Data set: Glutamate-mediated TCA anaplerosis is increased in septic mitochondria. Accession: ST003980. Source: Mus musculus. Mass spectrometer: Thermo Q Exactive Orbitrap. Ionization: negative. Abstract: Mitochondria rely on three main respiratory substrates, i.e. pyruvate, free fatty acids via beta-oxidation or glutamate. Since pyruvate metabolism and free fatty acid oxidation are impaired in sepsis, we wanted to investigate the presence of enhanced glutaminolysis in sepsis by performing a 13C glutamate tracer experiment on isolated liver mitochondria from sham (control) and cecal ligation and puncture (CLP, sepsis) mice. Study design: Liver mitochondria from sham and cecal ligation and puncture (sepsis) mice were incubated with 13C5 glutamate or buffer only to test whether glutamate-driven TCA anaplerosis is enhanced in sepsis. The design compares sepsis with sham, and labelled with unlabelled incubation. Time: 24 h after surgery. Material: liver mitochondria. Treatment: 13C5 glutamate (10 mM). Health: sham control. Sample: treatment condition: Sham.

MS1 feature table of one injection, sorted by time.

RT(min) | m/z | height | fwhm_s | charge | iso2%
0.77 | 88.004 | 1.0e6 | 2 | - | -
0.77 | 105.020 | 1.0e6 | 2 | - | -
0.77 | 96.960 | 6.1e5 | 2 | - | -
0.77 | 76.988 | 5.4e5 | 3 | - | -
0.77 | 102.020 | 4.2e5 | 2 | - | -
0.77 | 135.030 | 4.2e5 | 2 | - | -
0.77 | 103.004 | 4.0e5 | 2 | - | -
0.77 | 113.000 | 3.3e5 | 2 | - | -
0.77 | 133.015 | 2.9e5 | 2 | - | -
0.78 | 115.921 | 6.5e5 | 3 | - | -
0.78 | 151.063 | 5.8e5 | 3 | - | -
0.79 | 223.021 | 8.5e5 | 6 | - | -
0.79 | 139.000 | 7.5e5 | 7 | - | -
0.79 | 161.046 | 3.8e5 | 11 | - | -
0.79 | 140.995 | 3.3e5 | 8 | - | -
0.79 | 258.988 | 2.5e5 | 6 | - | -
0.81 | 112.052 | 2.3e5 | 33 | - | -
0.84 | 179.015 | 3.0e6 | 8 | 1 | 1
0.84 | 221.025 | 2.4e6 | 8 | 1 | -
0.84 | 207.010 | 5.6e5 | 7 | 1 | -
0.84 | 164.999 | 5.4e5 | 7 | - | -
0.84 | 197.809 | 4.6e5 | 4 | - | -
0.84 | 195.811 | 3.3e5 | 4 | - | -
0.84 | 192.994 | 2.4e5 | 7 | - | -
0.84 | 199.806 | 2.0e5 | 4 | - | -
0.86 | 160.842 | 3.1e5 | 4 | - | -
0.86 | 291.990 | 2.9e5 | 6 | 1 | -
0.86 | 162.839 | 2.7e5 | 4 | - | -
0.87 | 256.992 | 2.8e5 | 7 | - | -
0.89 | 187.010 | 1.0e6 | 6 | 1 | 13
0.89 | 202.027 | 8.8e5 | 16 | 1 | -
0.89 | 159.015 | 2.1e5 | 12 | - | -
0.90 | 145.099 | 1.2e6 | 2 | - | -
0.91 | 162.036 | 8.7e5 | 26 | - | -
0.91 | 233.000 | 3.9e5 | 22 | - | -
0.91 | 156.044 | 3.8e5 | 15 | - | -
0.91 | 204.046 | 3.3e5 | 26 | - | -
0.92 | 164.031 | 5.3e5 | 20 | - | -
0.92 | 105.038 | 4.3e5 | 19 | - | -
0.92 | 182.042 | 2.8e5 | 23 | - | -
0.92 | 313.163 | 2.7e5 | 9 | - | -
0.92 | 214.182 | 2.5e5 | 38 | 1 | -
0.92 | 283.110 | 2.1e5 | 13 | - | -
0.92 | 294.053 | 1.9e5 | 15 | - | -
0.93 | 166.072 | 1.7e6 | 12 | 1 | -
0.93 | 265.099 | 1.1e6 | 11 | 1 | -
0.93 | 285.106 | 3.7e5 | 12 | - | -
0.93 | 253.141 | 2.0e5 | 9 | - | -
0.94 | 625.187 | 1.5e6 | 10 | 1 | 6
0.94 | 127.002 | 1.0e6 | 9 | 1 | -
0.94 | 386.174 | 4.2e5 | 9 | 1 | -
0.94 | 323.147 | 3.0e5 | 10 | - | -
0.94 | 213.086 | 2.3e5 | 8 | - | -
0.95 | 305.024 | 2.6e5 | 7 | - | -
0.96 | 227.102 | 1.2e6 | 8 | 1 | -
0.96 | 131.083 | 1.2e6 | 11 | 1 | -
0.96 | 255.108 | 5.5e5 | 8 | 1 | -
0.96 | 535.648 | 2.3e5 | 11 | - | -
0.96 | 287.173 | 2.2e5 | 10 | 1 | -
0.96 | 317.184 | 2.0e5 | 9 | - | -
0.97 | 184.137 | 2.8e6 | 4 | 1 | -
0.97 | 140.121 | 1.2e6 | 10 | - | -
0.97 | 707.189 | 3.1e5 | 8 | 1 | -
0.97 | 314.134 | 2.1e5 | 9 | - | -
0.98 | 266.140 | 6.8e5 | 8 | 1 | -
0.98 | 326.171 | 3.1e5 | 9 | - | -
0.99 | 216.136 | 3.2e6 | 10 | 1 | -
0.99 | 246.147 | 8.8e5 | 11 | - | -
0.99 | 244.142 | 7.9e5 | 11 | 1 | -
0.99 | 202.120 | 7.2e5 | 11 | 1 | -
0.99 | 283.029 | 6.2e5 | 10 | 1 | 13
0.99 | 183.131 | 3.9e5 | 11 | - | -
0.99 | 298.139 | 2.9e5 | 8 | 1 | -
0.99 | 287.111 | 1.9e5 | 10 | - | -
1.00 | 184.137 | 3.0e6 | 6 | - | -
1.00 | 173.105 | 2.1e6 | 11 | - | -
1.00 | 232.131 | 1.5e6 | 11 | 1 | -
1.00 | 156.991 | 7.6e5 | 12 | - | -
1.00 | 146.102 | 5.3e5 | 10 | - | -
1.00 | 273.158 | 4.2e5 | 11 | - | -
1.00 | 142.021 | 3.7e5 | 10 | - | -
1.00 | 266.173 | 3.5e5 | 9 | - | -
1.00 | 259.142 | 3.4e5 | 11 | - | -
1.00 | 120.067 | 3.4e5 | 12 | - | -
1.00 | 345.215 | 3.0e5 | 11 | - | -
1.00 | 230.127 | 2.5e5 | 11 | - | -
1.00 | 242.152 | 2.0e5 | 10 | - | -
1.01 | 301.164 | 2.6e5 | 12 | 1 | -
1.03 | 244.167 | 3.6e6 | 10 | 1 | -
1.03 | 274.153 | 4.6e5 | 11 | - | -
1.03 | 333.142 | 2.1e5 | 10 | 1 | -
1.04 | 260.137 | 7.7e5 | 12 | 1 | -
1.06 | 272.174 | 6.3e5 | 12 | 1 | -
1.06 | 225.100 | 5.9e5 | 12 | 1 | -
1.06 | 184.073 | 4.3e5 | 11 | 1 | -
1.06 | 276.121 | 3.0e5 | 10 | - | -
1.06 | 255.111 | 2.6e5 | 12 | - | -
1.06 | 198.089 | 2.0e5 | 10 | - | -
1.07 | 258.183 | 2.2e6 | 14 | 1 | -
1.07 | 154.063 | 1.7e6 | 12 | 1 | -
1.07 | 276.139 | 7.7e5 | 11 | 1 | 6
1.07 | 170.058 | 4.9e5 | 9 | 1 | -
1.07 | 246.110 | 4.0e5 | 10 | - | -
1.07 | 241.095 | 3.7e5 | 12 | 1 | -
1.07 | 267.147 | 2.9e5 | 5 | 1 | -
1.07 | 216.100 | 2.4e5 | 10 | - | -
1.07 | 230.115 | 1.9e5 | 10 | - | -
1.08 | 159.103 | 8.2e5 | 40 | - | -
1.08 | 290.137 | 2.1e5 | 12 | - | -
1.11 | 308.162 | 4.3e5 | 12 | - | -
1.11 | 253.131 | 3.1e5 | 29 | - | -
1.11 | 299.007 | 3.0e5 | 11 | - | -
1.11 | 336.169 | 2.8e5 | 11 | 1 | -
1.12 | 202.988 | 7.6e5 | 12 | - | -
1.14 | 286.189 | 9.8e5 | 18 | 1 | -
1.16 | 141.017 | 3.1e6 | 12 | - | -
1.20 | 139.000 | 2.5e5 | 19 | - | -
1.28 | 274.142 | 1.5e6 | 6 | 1 | -
1.29 | 184.137 | 4.2e5 | 6 | - | -
1.30 | 179.015 | 1.7e6 | 23 | - | -
1.30 | 221.025 | 1.5e6 | 23 | 1 | 2
1.30 | 181.010 | 1.3e6 | 20 | - | -
1.30 | 240.970 | 5.0e5 | 9 | 1 | 54
1.30 | 207.010 | 2.0e5 | 16 | - | -
1.31 | 226.120 | 2.7e5 | 4 | - | -
1.31 | 292.168 | 2.3e5 | 13 | 1 | -
1.32 | 302.148 | 1.3e6 | 6 | 1 | 5
1.33 | 260.126 | 6.8e5 | 7 | 1 | -
1.35 | 131.046 | 1.9e6 | 2 | 1 | -
1.36 | 302.102 | 9.7e5 | 4 | 1 | -
1.36 | 239.017 | 6.3e5 | 4 | - | -
1.36 | 134.047 | 4.1e5 | 7 | - | -
1.36 | 398.121 | 2.8e5 | 5 | - | -
1.37 | 131.046 | 3.3e6 | 3 | 1 | -
1.37 | 104.036 | 2.4e6 | 4 | 1 | -
1.37 | 361.139 | 1.4e6 | 3 | 1 | -
1.37 | 388.150 | 7.8e5 | 3 | 1 | -
1.37 | 113.036 | 5.4e5 | 4 | - | -
1.37 | 74.025 | 5.1e5 | 4 | - | -
1.37 | 331.128 | 4.8e5 | 3 | - | -
1.37 | 573.221 | 4.2e5 | 3 | 1 | -
1.37 | 292.073 | 2.7e5 | 4 | - | -
1.37 | 188.068 | 2.3e5 | 6 | - | -
1.38 | 402.166 | 1.3e6 | 3 | 1 | -
1.38 | 471.153 | 1.1e6 | 3 | 1 | -
1.38 | 134.046 | 8.3e5 | 4 | - | -
1.38 | 345.144 | 5.8e5 | 3 | - | -
1.38 | 78.959 | 2.4e5 | 4 | - | -
1.38 | 184.073 | 2.3e5 | 4 | - | -
1.38 | 155.002 | 1.9e5 | 5 | - | -
1.39 | 175.073 | 3.9e6 | 5 | 1 | -
1.39 | 202.084 | 2.3e6 | 4 | 1 | -
1.39 | 161.057 | 1.4e6 | 5 | 1 | -
1.39 | 88.041 | 1.2e6 | 4 | - | -
1.39 | 127.052 | 9.2e5 | 4 | 1 | -
1.39 | 284.100 | 8.2e5 | 4 | - | -
1.39 | 381.111 | 5.3e5 | 2 | - | -
1.39 | 288.132 | 4.5e5 | 5 | 1 | -
1.39 | 291.144 | 3.2e5 | 3 | - | -
1.39 | 311.111 | 2.1e5 | 4 | - | -
1.40 | 159.078 | 4.6e6 | 2 | 1 | -
1.40 | 191.068 | 2.8e6 | 4 | 1 | -
1.40 | 259.105 | 1.9e6 | 4 | 1 | -
1.40 | 325.126 | 1.2e6 | 4 | 1 | -
1.40 | 218.079 | 9.0e5 | 4 | 1 | -
1.40 | 375.155 | 5.5e5 | 3 | 1 | -
1.40 | 332.170 | 3.9e5 | 4 | - | -
1.40 | 222.077 | 3.4e5 | 4 | - | -
1.40 | 394.113 | 2.5e5 | 4 | - | -
1.40 | 227.066 | 1.9e5 | 5 | - | -
1.41 | 232.095 | 3.5e6 | 4 | 1 | -
1.41 | 118.051 | 3.4e6 | 4 | 1 | -
1.41 | 298.115 | 1.7e6 | 3 | 1 | -
1.41 | 186.100 | 1.4e6 | 4 | 1 | -
1.41 | 239.078 | 1.1e6 | 4 | 1 | -
1.41 | 273.121 | 9.6e5 | 3 | 1 | -
1.41 | 339.142 | 9.1e5 | 4 | 1 | -
1.41 | 305.159 | 4.6e5 | 4 | - | -
1.41 | 246.122 | 4.6e5 | 4 | 1 | -
1.41 | 268.105 | 4.4e5 | 3 | - | -
1.41 | 101.072 | 2.8e5 | 4 | - | -
1.41 | 178.073 | 2.5e5 | 3 | - | -
1.41 | 115.088 | 2.4e5 | 3 | - | -
1.41 | 346.186 | 2.3e5 | 3 | - | -
1.41 | 225.062 | 2.0e5 | 4 | - | -
1.42 | 274.142 | 1.8e6 | 4 | 1 | -
1.42 | 89.025 | 1.6e6 | 4 | - | -
1.42 | 215.033 | 1.3e6 | 4 | 1 | 32
1.42 | 113.025 | 9.1e5 | 4 | 1 | -
1.42 | 201.089 | 6.9e5 | 3 | - | -
1.42 | 143.035 | 4.7e5 | 4 | - | -
1.42 | 355.137 | 4.6e5 | 3 | 1 | -
1.42 | 264.110 | 4.1e5 | 2 | - | -
1.42 | 185.094 | 2.5e5 | 4 | - | -
1.42 | 480.185 | 2.4e5 | 2 | - | -
1.42 | 263.126 | 2.3e5 | 3 | - | -
1.42 | 255.073 | 2.2e5 | 4 | - | -
1.43 | 205.083 | 3.7e6 | 3 | 1 | -
1.43 | 246.110 | 1.6e6 | 2 | - | -
1.43 | 161.046 | 1.1e6 | 4 | - | -
1.43 | 426.163 | 4.9e5 | 2 | - | -
1.43 | 192.088 | 4.5e5 | 2 | - | -
1.43 | 649.232 | 1.9e5 | 4 | - | -
1.44 | 563.184 | 3.3e6 | 3 | 1 | 4
1.44 | 503.163 | 2.6e6 | 3 | 1 | -
1.44 | 665.215 | 1.2e6 | 2 | - | -
1.44 | 725.235 | 9.4e5 | 2 | - | -
1.44 | 383.120 | 3.4e5 | 2 | - | -
1.44 | 549.169 | 2.0e5 | 2 | - | -
1.44 | 425.131 | 1.9e5 | 2 | - | -
1.45 | 462.130 | 4.5e6 | 2 | - | -
1.45 | 446.153 | 4.0e6 | 2 | 1 | -
1.45 | 517.190 | 3.6e6 | 2 | - | -
1.45 | 487.179 | 3.5e6 | 2 | - | -
1.45 | 404.105 | 2.6e6 | 25 | - | -
1.45 | 433.121 | 2.5e6 | 2 | - | -
1.45 | 501.195 | 2.2e6 | 2 | - | -
1.45 | 845.274 | 2.0e6 | 2 | 1 | -
1.45 | 547.201 | 1.9e6 | 2 | - | -
1.45 | 430.158 | 1.4e6 | 2 | - | -
1.45 | 556.166 | 1.4e6 | 2 | - | -
1.45 | 466.125 | 1.1e6 | 3 | - | -
1.45 | 473.164 | 1.1e6 | 2 | - | -
1.45 | 533.185 | 6.5e5 | 3 | - | -
1.45 | 558.217 | 5.3e5 | 2 | - | -
1.46 | 71.013 | 1.4e6 | 2 | - | -
1.46 | 521.173 | 4.6e5 | 5 | - | -
1.46 | 430.122 | 3.5e5 | 5 | - | -
1.46 | 456.173 | 6.6e5 | 3 | - | -
1.46 | 384.116 | 4.3e5 | 6 | - | -
1.46 | 339.093 | 3.5e5 | 6 | - | -
1.46 | 459.137 | 2.5e5 | 5 | - | -
1.46 | 87.046 | 1.9e5 | 3 | - | -
1.47 | 417.126 | 4.0e6 | 7 | 1 | -
1.47 | 71.013 | 2.2e6 | 4 | - | -
1.47 | 429.126 | 1.6e6 | 6 | 1 | -
1.47 | 388.110 | 1.2e6 | 6 | - | -
1.47 | 443.142 | 9.1e5 | 6 | - | -
1.47 | 85.280 | 6.5e5 | 3 | - | -
1.47 | 101.024 | 5.8e5 | 4 | - | -
1.47 | 469.133 | 5.7e5 | 5 | - | -
1.47 | 445.121 | 4.7e5 | 6 | - | -
1.47 | 441.126 | 3.9e5 | 7 | - | -
1.47 | 402.145 | 3.5e5 | 2 | - | -
1.47 | 457.157 | 2.4e5 | 5 | - | -
1.47 | 100.285 | 1.9e5 | 3 | - | -
1.47 | 87.008 | 1.9e5 | 3 | - | -
1.48 | 76.139 | 3.4e6 | 4 | - | -
1.48 | 684.198 | 1.9e6 | 6 | 1 | -
1.48 | 729.229 | 1.4e6 | 5 | 1 | -
1.48 | 113.930 | 1.4e6 | 4 | - | -
1.48 | 342.123 | 1.3e6 | 5 | - | -
1.48 | 170.809 | 1.2e6 | 6 | - | -
1.48 | 431.142 | 1.2e6 | 6 | 1 | -
1.48 | 681.209 | 9.5e5 | 4 | 1 | -
1.48 | 82.586 | 9.0e5 | 4 | - | -
1.48 | 76.251 | 6.4e5 | 4 | - | -
1.48 | 342.954 | 6.2e5 | 3 | - | -
1.48 | 464.143 | 5.9e5 | 5 | - | -
1.48 | 688.460 | 5.2e5 | 13 | - | -
1.48 | 678.046 | 4.9e5 | 5 | - | -
1.48 | 501.220 | 4.8e5 | 5 | - | -
1.48 | 114.042 | 4.8e5 | 4 | - | -
1.48 | 117.124 | 3.9e5 | 6 | - | -
1.48 | 682.748 | 3.1e5 | 7 | - | -
1.48 | 101.020 | 2.9e5 | 3 | - | -
1.48 | 683.704 | 2.6e5 | 3 | - | -
1.48 | 171.060 | 2.5e5 | 7 | - | -
1.48 | 101.021 | 2.4e5 | 5 | - | -
1.48 | 128.587 | 2.4e5 | 5 | - | -
1.48 | 403.482 | 2.2e5 | 13 | - | -
1.48 | 463.146 | 2.2e5 | 5 | - | -
1.48 | 149.045 | 2.0e5 | 4 | - | -
1.48 | 170.934 | 2.0e5 | 3 | - | -
1.48 | 82.697 | 1.9e5 | 3 | - | -
1.49 | 119.034 | 2.9e6 | 4 | - | -
1.49 | 71.013 | 1.8e6 | 4 | - | -
1.49 | 445.157 | 9.3e5 | 7 | 1 | -
1.49 | 435.092 | 4.2e5 | 5 | - | -
1.49 | 100.285 | 2.6e5 | 15 | - | -
1.50 | 339.282 | 5.5e5 | 13 | - | -
1.50 | 688.451 | 4.0e5 | 6 | - | -
1.51 | 221.067 | 3.2e6 | 8 | - | -
1.51 | 341.092 | 1.2e6 | 5 | - | -
1.51 | 113.024 | 8.9e5 | 5 | - | -
1.51 | 143.035 | 4.5e5 | 5 | - | -
1.51 | 678.053 | 4.1e5 | 15 | - | -
1.51 | 759.240 | 2.7e5 | 6 | - | -
1.51 | 345.118 | 2.4e5 | 8 | - | -
1.51 | 1029.342 | 2.3e5 | 18 | - | -
1.52 | 89.024 | 3.0e6 | 9 | - | -
1.52 | 101.025 | 1.4e6 | 5 | - | -
1.52 | 85.279 | 9.6e5 | 19 | - | -
1.52 | 208.059 | 9.4e5 | 8 | - | -
1.52 | 341.084 | 4.7e5 | 7 | - | -
1.52 | 193.072 | 4.5e5 | 2 | - | -
1.52 | 684.268 | 3.9e5 | 3 | - | -
1.52 | 207.051 | 1.9e5 | 6 | - | -
1.52 | 92.326 | 1.9e5 | 14 | - | -
1.52 | 95.014 | 1.9e5 | 7 | - | -
1.53 | 341.095 | 1.6e6 | 13 | - | -
1.53 | 114.056 | 7.4e5 | 17 | - | -
1.53 | 209.062 | 6.1e5 | 24 | - | -
1.53 | 547.201 | 4.8e5 | 11 | - | -
1.53 | 131.035 | 4.0e5 | 11 | - | -
1.53 | 561.216 | 3.5e5 | 14 | - | -
1.53 | 572.232 | 3.3e5 | 5 | - | -
1.53 | 341.142 | 3.3e5 | 9 | - | -
1.53 | 548.167 | 3.2e5 | 3 | - | -
1.53 | 341.069 | 2.6e5 | 13 | - | -
1.53 | 683.313 | 2.2e5 | 3 | - | -
1.53 | 106.773 | 2.0e5 | 17 | - | -
1.53 | 152.830 | 2.0e5 | 13 | - | -
1.54 | 253.093 | 2.1e6 | 5 | 1 | -
1.54 | 119.035 | 9.3e5 | 2 | - | -
1.54 | 103.040 | 7.9e5 | 14 | - | -
1.54 | 208.059 | 5.8e5 | 3 | - | -
1.54 | 559.237 | 4.5e5 | 19 | - | -
1.54 | 137.548 | 3.4e5 | 14 | - | -
1.54 | 683.286 | 2.8e5 | 17 | - | -
1.54 | 546.441 | 2.5e5 | 9 | - | -
1.55 | 79.957 | 8.3e5 | 3 | - | -
1.55 | 113.930 | 6.1e5 | 9 | - | -
1.55 | 586.247 | 2.7e5 | 14 | - | -
1.55 | 145.062 | 2.2e5 | 14 | - | -
1.56 | 87.045 | 8.4e5 | 10 | - | -
1.56 | 121.030 | 6.8e5 | 11 | - | -
1.56 | 545.221 | 6.6e5 | 13 | 1 | -
1.56 | 342.951 | 5.1e5 | 15 | - | -
1.56 | 458.189 | 4.1e5 | 13 | - | -
1.56 | 388.129 | 3.3e5 | 12 | - | -
1.56 | 85.030 | 2.8e5 | 9 | - | -
1.56 | 114.042 | 2.4e5 | 12 | - | -
1.56 | 553.962 | 2.4e5 | 9 | - | -
1.56 | 488.182 | 2.0e5 | 14 | - | -
1.57 | 550.211 | 5.6e5 | 6 | - | -
1.57 | 401.149 | 4.2e5 | 5 | - | -
1.57 | 208.056 | 3.1e5 | 8 | - | -
1.57 | 527.211 | 2.6e5 | 6 | - | -
1.58 | 208.069 | 1.5e6 | 6 | 1 | 94
1.58 | 208.070 | 1.4e6 | 23 | 1 | 99
1.58 | 99.147 | 1.2e6 | 13 | - | -
1.58 | 208.072 | 5.9e5 | 21 | - | -
1.58 | 99.259 | 3.8e5 | 7 | - | -
1.58 | 159.030 | 3.2e5 | 10 | - | -
1.59 | 75.009 | 8.0e5 | 6 | - | -
1.59 | 122.025 | 5.9e5 | 10 | - | -
1.59 | 99.146 | 3.1e5 | 18 | - | -
1.59 | 208.073 | 3.0e5 | 7 | - | -
1.59 | 112.052 | 2.6e5 | 6 | - | -
1.59 | 533.186 | 2.1e5 | 10 | - | -
1.59 | 574.211 | 2.0e5 | 15 | - | -
1.60 | 341.098 | 3.1e6 | 7 | - | -
1.60 | 179.056 | 1.6e6 | 8 | - | -
1.60 | 101.024 | 1.2e6 | 3 | - | -
1.60 | 473.164 | 5.4e5 | 12 | - | -
1.60 | 452.136 | 2.6e5 | 3 | - | -
1.61 | 401.145 | 1.1e6 | 7 | - | -
1.61 | 79.957 | 1.0e6 | 7 | - | -
1.61 | 222.070 | 2.8e5 | 9 | - | -
1.61 | 88.004 | 2.2e5 | 4 | - | -
1.61 | 683.702 | 2.1e5 | 8 | - | -
1.62 | 71.013 | 7.1e5 | 6 | - | -
1.63 | 159.103 | 9.1e5 | 8 | - | -
1.63 | 340.944 | 2.6e5 | 6 | - | -
1.64 | 253.093 | 9.8e5 | 22 | - | -
1.65 | 79.957 | 1.0e6 | 6 | - | -
1.65 | 401.120 | 9.0e5 | 5 | - | -
1.65 | 76.139 | 8.5e5 | 6 | - | -
1.65 | 515.210 | 4.1e5 | 14 | - | -
1.65 | 179.014 | 3.8e5 | 9 | - | -
1.65 | 128.035 | 3.4e5 | 3 | - | -
1.65 | 341.139 | 2.6e5 | 7 | - | -
1.65 | 429.156 | 2.3e5 | 18 | - | -
1.65 | 83.014 | 2.2e5 | 4 | - | -
1.65 | 130.051 | 2.2e5 | 9 | - | -
1.65 | 208.060 | 1.2e6 | 7 | - | -
1.65 | 101.024 | 9.8e5 | 3 | - | -
1.65 | 113.025 | 6.9e5 | 7 | - | -
1.65 | 87.009 | 5.2e5 | 17 | - | -
1.65 | 341.079 | 2.9e5 | 10 | - | -
1.65 | 341.145 | 2.1e5 | 7 | - | -
1.66 | 221.067 | 1.3e6 | 2 | - | -
1.66 | 89.024 | 9.1e5 | 3 | - | -
1.66 | 159.103 | 9.0e5 | 3 | - | -
1.66 | 75.009 | 8.6e5 | 9 | - | -
1.66 | 134.047 | 7.0e5 | 13 | - | -
1.66 | 205.083 | 2.4e5 | 3 | - | -
1.66 | 85.030 | 2.1e5 | 10 | - | -
1.67 | 89.024 | 1.8e6 | 10 | - | -
1.67 | 71.014 | 7.1e5 | 7 | - | -
1.67 | 341.086 | 3.2e5 | 11 | - | -
1.67 | 114.020 | 2.3e5 | 15 | - | -
1.68 | 113.930 | 3.9e5 | 7 | - | -
1.68 | 82.586 | 2.9e5 | 3 | - | -
1.68 | 99.259 | 2.8e5 | 5 | - | -
1.69 | 101.025 | 1.1e6 | 4 | - | -
1.69 | 79.957 | 8.9e5 | 8 | - | -
1.70 | 89.025 | 1.1e6 | 6 | - | -
1.70 | 113.025 | 6.3e5 | 2 | - | -
